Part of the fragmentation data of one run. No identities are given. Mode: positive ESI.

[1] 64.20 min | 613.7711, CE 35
281.3151 | 999
426.4873 | 834
466.3356 | 266
481.2902 | 774

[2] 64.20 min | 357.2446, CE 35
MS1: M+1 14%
251.2036 | 61
295.3668 | 21
309.9371 | 43
313.1557 | 29
314.3085 | 40
323.2393 | 77
341.1943 | 999
341.8568 | 33

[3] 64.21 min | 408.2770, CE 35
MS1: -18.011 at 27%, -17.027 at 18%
147.0256 | 347
180.8611 | 122
189.0205 | 257
243.2101 | 152
287.7270 | 695
326.0474 | 282
352.1702 | 388
363.3050 | 282
391.1939 | 999

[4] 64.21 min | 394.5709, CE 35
147.1482 | 43
156.9180 | 35
190.9486 | 23
245.2592 | 25
271.3377 | 54
308.8075 | 28
311.3167 | 44
322.1978 | 22
333.3511 | 23
353.3416 | 30
357.0666 | 37
359.2919 | 126
373.0137 | 39
376.2915 | 314
377.3731 | 999
385.7631 | 128

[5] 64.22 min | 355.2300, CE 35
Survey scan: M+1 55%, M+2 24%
159.0301 | 27
168.9083 | 23
178.8580 | 21
187.1474 | 26
225.1981 | 25
309.2158 | 60
310.0104 | 23
313.9027 | 395
327.1459 | 88
330.9525 | 38
337.2740 | 999

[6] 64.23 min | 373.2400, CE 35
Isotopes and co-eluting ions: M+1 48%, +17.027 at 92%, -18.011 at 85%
161.0113 | 29
179.1215 | 57
188.1626 | 23
188.9152 | 21
193.9169 | 33
208.2107 | 27
210.7847 | 22
231.0715 | 37
249.2281 | 61
255.3213 | 62
269.3046 | 66
271.2596 | 39
273.0390 | 35
279.1822 | 53
281.2758 | 167
297.3089 | 25
299.2453 | 47
309.2289 | 41
328.3458 | 34
337.2341 | 179
354.4132 | 134
355.1528 | 999

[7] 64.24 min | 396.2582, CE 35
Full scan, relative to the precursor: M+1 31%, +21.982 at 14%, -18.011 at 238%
148.9736 | 152
169.0662 | 21
213.1308 | 34
269.2109 | 74
270.2788 | 122
319.0703 | 81
334.2354 | 27
335.7262 | 33
350.3096 | 109
355.3709 | 173
368.6971 | 63
378.1649 | 999
379.3516 | 57

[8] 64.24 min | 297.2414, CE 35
173.1532 | 35
181.0837 | 45
183.0718 | 31
184.9887 | 90
187.2007 | 67
201.0238 | 85
207.0776 | 36
207.9938 | 23
211.0815 | 103
213.0363 | 96
225.1456 | 155
238.9131 | 65
269.8282 | 102
279.2443 | 999
280.1779 | 41

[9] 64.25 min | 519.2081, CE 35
448.0381 | 759
501.0272 | 999
501.8630 | 170
502.5148 | 194
510.8958 | 102

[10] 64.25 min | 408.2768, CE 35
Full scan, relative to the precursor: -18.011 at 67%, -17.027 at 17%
139.1817 | 59
175.0023 | 133
227.0093 | 93
278.1801 | 36
287.9303 | 92
296.3677 | 33
314.2081 | 72
341.2931 | 80
345.4250 | 96
354.9594 | 113
359.3715 | 315
362.9409 | 74
377.1556 | 45
390.2682 | 670
391.1787 | 999

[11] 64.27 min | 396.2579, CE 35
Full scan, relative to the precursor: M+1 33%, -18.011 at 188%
124.8715 | 792
242.0771 | 429
267.8374 | 291
269.2567 | 432
284.1994 | 671
325.2792 | 436
346.9969 | 290
350.1390 | 577
355.3503 | 999
360.3778 | 454

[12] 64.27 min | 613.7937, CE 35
410.9373 | 332
415.0413 | 636
423.1547 | 999
430.7128 | 275
441.1413 | 321
455.1309 | 351
481.2759 | 302
525.3589 | 230
564.4984 | 708
595.0684 | 535
595.7887 | 469

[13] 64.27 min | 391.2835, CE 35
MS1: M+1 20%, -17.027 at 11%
141.0342 | 92
149.0166 | 999
150.1254 | 343
155.1252 | 123
167.0515 | 324
168.0821 | 76
196.0675 | 327
204.1211 | 126
261.9932 | 425
318.3530 | 559
343.1342 | 807
374.1546 | 126

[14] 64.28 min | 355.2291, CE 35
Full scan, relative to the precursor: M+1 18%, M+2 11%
145.0084 | 21
225.0645 | 62
227.1800 | 24
239.0928 | 33
275.0394 | 22
295.2477 | 26
309.2485 | 42
311.1644 | 28
313.8137 | 265
319.1094 | 124
327.3774 | 40
337.2768 | 999

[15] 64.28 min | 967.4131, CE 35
707.5859 | 999
856.8078 | 321

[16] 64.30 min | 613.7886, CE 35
423.3384 | 330
451.3925 | 192
551.2308 | 169
595.7126 | 999
596.3464 | 116

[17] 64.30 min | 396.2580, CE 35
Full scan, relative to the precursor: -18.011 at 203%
115.0205 | 52
124.0732 | 58
133.0210 | 128
195.8666 | 60
210.1628 | 80
227.1595 | 100
235.2490 | 148
252.2404 | 83
258.0303 | 61
277.9683 | 57
302.1052 | 235
312.0121 | 128
334.3193 | 55
347.2425 | 90
354.1510 | 71
359.9688 | 45
363.2855 | 80
373.1527 | 93
376.4085 | 58
378.2120 | 999
379.3926 | 197
382.3465 | 96

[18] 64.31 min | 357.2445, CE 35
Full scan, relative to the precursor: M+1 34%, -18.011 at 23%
291.3491 | 26
297.3674 | 34
321.3038 | 28
339.2351 | 999

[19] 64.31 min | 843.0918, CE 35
713.7459 | 502
791.9354 | 999
825.1810 | 821

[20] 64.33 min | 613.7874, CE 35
296.8895 | 523
525.4772 | 406
527.3164 | 289
540.5053 | 64
595.4393 | 999
596.6064 | 185

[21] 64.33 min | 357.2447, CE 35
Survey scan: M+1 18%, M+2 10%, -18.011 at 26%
137.0308 | 38
170.9355 | 68
202.7841 | 40
301.8024 | 27
321.3710 | 199
336.1234 | 37
339.2675 | 999

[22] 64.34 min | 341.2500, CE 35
133.1330 | 78
149.1117 | 32
150.8687 | 23
156.9447 | 23
159.0237 | 33
173.0687 | 27
218.9211 | 37
231.1109 | 46
245.1819 | 41
278.8647 | 33
281.1844 | 26
283.0715 | 27
283.8644 | 35
295.0639 | 69
305.2208 | 59
323.2634 | 999

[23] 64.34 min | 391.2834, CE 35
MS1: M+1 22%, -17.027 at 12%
127.1228 | 80
149.0020 | 999
150.0092 | 243
150.9395 | 396
162.9026 | 72
166.8335 | 205
168.9349 | 97
200.8985 | 101
206.8392 | 85
217.2068 | 298
223.0593 | 78
259.8138 | 230
261.8867 | 128
280.1536 | 450
282.0594 | 199
341.2645 | 84
343.2181 | 239
346.2272 | 201
356.8385 | 247
360.8023 | 270
371.1452 | 176
374.8031 | 349

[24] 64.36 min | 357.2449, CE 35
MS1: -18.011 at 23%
263.2515 | 21
269.1044 | 34
297.3021 | 22
321.1486 | 115
339.3230 | 999

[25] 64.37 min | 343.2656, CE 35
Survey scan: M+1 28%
325.2950 | 999
334.0796 | 23

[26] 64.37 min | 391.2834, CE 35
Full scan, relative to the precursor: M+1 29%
139.1607 | 134
149.0430 | 908
150.8976 | 294
166.9986 | 486
191.1137 | 166
207.2149 | 229
246.7380 | 119
251.0511 | 113
261.2039 | 143
272.6986 | 208
279.1243 | 205
279.9136 | 909
306.2793 | 140
320.1256 | 111
330.2819 | 108
335.2766 | 111
343.2364 | 548
356.3106 | 472
357.1266 | 164
360.9180 | 406
374.4060 | 999
375.1678 | 321

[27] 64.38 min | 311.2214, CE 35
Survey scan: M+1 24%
95.0006 | 42
137.1643 | 49
143.1188 | 73
197.1554 | 84
205.2236 | 78
212.7865 | 157
250.9554 | 74
253.0261 | 44
265.2580 | 31
269.8860 | 114
275.2618 | 230
283.2399 | 204
293.1777 | 999

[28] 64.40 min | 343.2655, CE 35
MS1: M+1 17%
123.1425 | 46
147.0097 | 25
283.1277 | 22
307.2105 | 45
325.3371 | 999

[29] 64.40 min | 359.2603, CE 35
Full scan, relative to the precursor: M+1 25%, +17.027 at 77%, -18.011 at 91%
135.0540 | 34
177.2291 | 84
214.9020 | 31
239.0877 | 57
247.1797 | 81
251.1549 | 86
308.9329 | 80
313.2967 | 41
329.0128 | 39
331.0985 | 46
341.1689 | 999
342.1517 | 98

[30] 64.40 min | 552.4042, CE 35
191.1300 | 250
507.8731 | 495
534.6668 | 999

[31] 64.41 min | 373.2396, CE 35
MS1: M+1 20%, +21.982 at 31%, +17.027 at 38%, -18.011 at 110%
155.9632 | 111
175.0602 | 104
186.9029 | 60
197.1511 | 60
221.1240 | 56
224.9844 | 81
243.0670 | 85
259.2516 | 62
260.8724 | 144
279.0957 | 147
287.2538 | 86
303.2496 | 41
310.0461 | 89
311.2871 | 181
316.2845 | 52
326.1196 | 66
328.0578 | 44
329.0230 | 35
332.0347 | 166
340.8914 | 48
355.2167 | 999
363.7282 | 129

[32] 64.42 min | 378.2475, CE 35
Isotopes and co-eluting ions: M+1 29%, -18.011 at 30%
108.8914 | 97
137.0320 | 95
139.0820 | 204
144.8966 | 99
151.0491 | 179
152.9649 | 123
155.0196 | 115
156.9359 | 184
161.1550 | 166
165.0922 | 120
193.1927 | 91
195.1625 | 169
201.1688 | 89
203.1281 | 152
221.0143 | 144
289.0853 | 390
290.1596 | 96
323.0812 | 176
332.1494 | 82
348.1291 | 124
360.0244 | 999
360.9978 | 457

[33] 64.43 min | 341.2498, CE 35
106.9927 | 22
146.9608 | 23
247.1118 | 30
266.9738 | 21
277.0945 | 21
305.2077 | 50
323.2930 | 999

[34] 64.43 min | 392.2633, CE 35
123.0071 | 280
125.0272 | 328
127.0474 | 174
135.1404 | 318
139.1006 | 118
148.9655 | 512
150.0752 | 700
151.1100 | 205
161.0748 | 161
167.9865 | 216
209.0867 | 110
261.2167 | 345
280.0232 | 220
325.2091 | 189
330.2318 | 191
334.3954 | 137
338.6647 | 303
342.6972 | 140
343.6635 | 88
356.2717 | 168
374.2411 | 661
375.1418 | 999

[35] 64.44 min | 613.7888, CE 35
200.2320 | 999
363.3919 | 353
415.2109 | 285
460.4144 | 713
570.6109 | 219

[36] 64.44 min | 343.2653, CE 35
139.0625 | 25
247.0557 | 32
285.0535 | 25
298.3382 | 23
325.2657 | 999

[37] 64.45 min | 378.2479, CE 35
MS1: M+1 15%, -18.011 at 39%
122.8929 | 139
149.0780 | 174
151.0699 | 137
161.0093 | 161
165.0327 | 140
174.9632 | 205
185.1814 | 106
188.9623 | 168
211.0260 | 143
225.1872 | 130
231.0472 | 306
236.1519 | 110
277.2233 | 143
288.9314 | 240
290.2506 | 109
293.3156 | 116
334.7938 | 211
337.2013 | 277
342.7828 | 769
343.4075 | 105
360.2940 | 999
361.1989 | 963

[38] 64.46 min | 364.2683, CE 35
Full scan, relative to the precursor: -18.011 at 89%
140.9957 | 420
171.0547 | 87
177.1381 | 142
181.8891 | 108
184.9801 | 130
201.1834 | 146
203.1458 | 111
237.1048 | 406
246.0868 | 278
258.0203 | 122
262.2901 | 115
269.1071 | 122
273.0383 | 103
287.2333 | 79
292.2445 | 69
316.1820 | 91
323.1806 | 78
328.2909 | 572
329.2521 | 136
333.3479 | 95
346.1570 | 999
347.0502 | 507

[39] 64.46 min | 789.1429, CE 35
258.3902 | 999
620.8943 | 479

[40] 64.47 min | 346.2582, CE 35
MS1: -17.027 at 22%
142.9105 | 59
166.9089 | 34
195.1907 | 125
199.0317 | 169
201.1765 | 49
221.2414 | 54
223.0858 | 146
232.0866 | 41
235.2403 | 139
282.2640 | 46
286.3030 | 68
293.2430 | 239
297.1091 | 303
300.0709 | 147
311.2116 | 276
315.2318 | 94
328.2596 | 999
329.1498 | 349

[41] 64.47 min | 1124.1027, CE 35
587.9208 | 948
667.8736 | 999
991.1954 | 452
1104.8989 | 322

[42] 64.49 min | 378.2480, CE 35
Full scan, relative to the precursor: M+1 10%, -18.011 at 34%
142.9756 | 96
153.0716 | 67
154.9069 | 85
164.9225 | 65
168.8714 | 184
177.0827 | 67
182.8168 | 67
195.0727 | 74
195.9486 | 149
233.0633 | 86
241.1781 | 58
271.3252 | 82
289.3197 | 114
290.3383 | 55
326.0139 | 93
332.2603 | 82
333.0201 | 303
342.8834 | 207
343.8459 | 144
349.0317 | 69
360.2668 | 999
361.0915 | 527

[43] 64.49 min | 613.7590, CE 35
264.9217 | 99
305.0754 | 377
498.2971 | 109
567.1194 | 719
595.0477 | 342
596.0841 | 151
604.5810 | 999

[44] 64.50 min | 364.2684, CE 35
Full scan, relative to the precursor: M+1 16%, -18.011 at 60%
148.9329 | 136
150.9980 | 601
153.1785 | 69
174.7860 | 113
205.0278 | 60
213.2465 | 160
276.3225 | 145
294.3187 | 60
315.1946 | 65
328.0410 | 60
328.9690 | 531
345.1847 | 127
346.2383 | 999
346.9625 | 208
349.2900 | 49
350.1964 | 186

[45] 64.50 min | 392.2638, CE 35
120.8499 | 78
127.0675 | 170
132.9689 | 216
149.0553 | 999
150.1009 | 282
159.1207 | 198
166.8773 | 350
192.9738 | 103
261.8203 | 102
279.1094 | 559
279.8334 | 303
285.1957 | 109
292.2632 | 110
301.8790 | 330
307.3155 | 95
309.2559 | 125
313.3780 | 145
320.1718 | 85
334.3539 | 200
343.2429 | 736
374.1181 | 488
374.8493 | 146

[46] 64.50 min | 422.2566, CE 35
265.3095 | 999
341.8589 | 132
376.3169 | 227
377.1652 | 911
387.2046 | 363
391.3896 | 184
404.0431 | 290

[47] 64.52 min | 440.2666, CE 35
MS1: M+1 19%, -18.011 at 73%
116.8990 | 162
216.7488 | 106
279.1734 | 140
327.1863 | 313
365.7371 | 142
384.0611 | 175
387.1457 | 435
403.9633 | 130
420.2459 | 447
422.1994 | 999
423.1692 | 325

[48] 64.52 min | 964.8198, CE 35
520.2243 | 999

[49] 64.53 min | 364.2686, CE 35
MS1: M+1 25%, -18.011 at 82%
112.9156 | 71
119.0626 | 591
143.0808 | 94
149.1570 | 214
152.9879 | 184
155.0191 | 376
177.1717 | 73
185.0439 | 272
249.1246 | 494
257.1437 | 247
287.1541 | 359
301.0786 | 71
304.0281 | 296
305.8896 | 95
310.3625 | 344
314.8978 | 493
322.9663 | 459
328.0424 | 682
329.0482 | 204
346.2248 | 999
347.1299 | 455
355.1895 | 119

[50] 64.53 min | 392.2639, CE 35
125.0075 | 237
149.0728 | 699
167.1448 | 523
176.9909 | 999
180.9669 | 211
260.2932 | 284
261.8148 | 454
280.1972 | 614
322.0762 | 501
342.3639 | 348
374.2938 | 259

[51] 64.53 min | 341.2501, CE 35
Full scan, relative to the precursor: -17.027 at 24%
148.9912 | 59
157.0972 | 30
247.1729 | 36
253.1987 | 58
267.2062 | 25
283.1097 | 23
295.2870 | 25
299.8673 | 25
323.2385 | 999
324.3812 | 30

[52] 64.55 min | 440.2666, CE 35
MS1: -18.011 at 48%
138.8525 | 319
169.1664 | 420
202.9355 | 349
269.8156 | 146
281.3488 | 92
291.0068 | 185
299.2178 | 666
317.1028 | 81
335.3814 | 274
366.2628 | 113
368.2117 | 195
370.8805 | 237
381.9251 | 154
397.2377 | 73
398.1978 | 151
399.2338 | 473
411.7868 | 244
421.6819 | 999
422.3576 | 813
423.1615 | 182

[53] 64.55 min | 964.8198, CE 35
425.9404 | 999

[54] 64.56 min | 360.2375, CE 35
137.1722 | 349
168.8777 | 221
193.1496 | 378
194.9520 | 195
200.9516 | 249
207.1213 | 150
209.2012 | 117
217.2033 | 124
230.2308 | 354
243.1269 | 313
271.1398 | 278
289.0940 | 534
296.9334 | 188
306.1702 | 432
307.1960 | 214
310.3016 | 178
311.1099 | 205
316.2999 | 326
324.3771 | 560
325.2672 | 999
341.9571 | 831
342.9123 | 551

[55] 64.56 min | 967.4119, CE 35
671.6198 | 706
896.8883 | 999
923.0440 | 811
949.0579 | 485

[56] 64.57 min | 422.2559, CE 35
147.0532 | 166
181.0080 | 218
205.0766 | 332
238.8286 | 221
241.2202 | 521
243.1280 | 777
252.9081 | 123
257.0412 | 137
269.2633 | 156
284.9674 | 494
315.1050 | 300
337.3904 | 624
339.0691 | 356
351.4120 | 483
356.8383 | 128
373.1090 | 384
381.0034 | 444
386.6783 | 999
391.0091 | 490
403.7516 | 166
404.4360 | 403
405.6654 | 210

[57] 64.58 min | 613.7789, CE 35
266.9365 | 121
271.3375 | 601
336.8464 | 220
367.1094 | 839
410.9848 | 320
414.3817 | 187
415.2841 | 187
436.9569 | 294
441.3115 | 233
513.0618 | 143
537.5714 | 999
550.1629 | 454
556.3643 | 263
568.1536 | 618
569.5699 | 429
577.2318 | 343
578.2330 | 141
583.4813 | 143
585.7037 | 694
595.3985 | 623
596.2883 | 979
604.7071 | 209

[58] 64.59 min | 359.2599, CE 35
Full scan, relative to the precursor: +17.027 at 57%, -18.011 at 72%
172.8696 | 144
179.1051 | 152
180.8316 | 134
213.1897 | 145
215.1670 | 166
233.2539 | 281
237.1546 | 276
239.0949 | 194
250.9558 | 227
252.0744 | 304
253.1766 | 217
257.2519 | 186
269.2132 | 141
271.2983 | 498
289.1924 | 999
311.0785 | 627
324.9650 | 745
328.1039 | 145
330.2314 | 164
341.3241 | 302
342.2590 | 814
342.9181 | 823

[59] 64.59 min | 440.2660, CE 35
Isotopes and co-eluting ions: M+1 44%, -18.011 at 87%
174.0871 | 380
187.0482 | 753
189.2256 | 449
201.2512 | 706
227.1832 | 450
268.9604 | 416
277.3226 | 388
336.8440 | 854
339.4008 | 526
347.0406 | 542
353.2802 | 463
372.1996 | 503
378.8290 | 771
387.1700 | 682
391.3645 | 474
397.7586 | 542
398.9789 | 520
404.8219 | 999
409.9494 | 590
410.6965 | 756
421.4391 | 559
423.3900 | 785

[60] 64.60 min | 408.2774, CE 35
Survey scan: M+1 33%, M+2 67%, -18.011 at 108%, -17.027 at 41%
149.0726 | 424
203.2164 | 82
253.1514 | 356
273.1952 | 279
285.1236 | 331
315.2609 | 63
327.1421 | 143
337.1526 | 145
345.3655 | 109
347.3316 | 47
350.6505 | 65
355.1457 | 54
355.7610 | 89
359.1255 | 251
363.2489 | 145
372.8973 | 599
388.1897 | 52
390.3839 | 737
391.2512 | 999

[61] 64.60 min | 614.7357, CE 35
371.1965 | 999
392.9645 | 712
404.4321 | 457
439.2250 | 318
577.9089 | 115
596.3704 | 825

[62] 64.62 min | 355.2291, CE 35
129.0435 | 22
225.0968 | 79
271.2392 | 35
272.8709 | 24
294.9998 | 27
295.8921 | 42
301.3331 | 23
313.9084 | 422
319.3905 | 185
331.7186 | 34
337.2005 | 999
349.7665 | 22

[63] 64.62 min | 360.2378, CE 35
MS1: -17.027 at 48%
150.9992 | 165
153.1174 | 148
175.9751 | 185
179.0104 | 205
182.9745 | 153
193.1157 | 146
197.0724 | 148
221.2164 | 306
237.0447 | 220
247.1046 | 154
249.1298 | 412
251.1057 | 238
253.1359 | 301
271.3068 | 427
275.1416 | 278
289.1493 | 573
311.0802 | 982
315.1884 | 275
323.1129 | 143
325.0879 | 999
341.6815 | 494
343.2567 | 423

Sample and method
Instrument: LTQ-FT (Thermo Fisher Scientific)
Run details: blank injection
Title: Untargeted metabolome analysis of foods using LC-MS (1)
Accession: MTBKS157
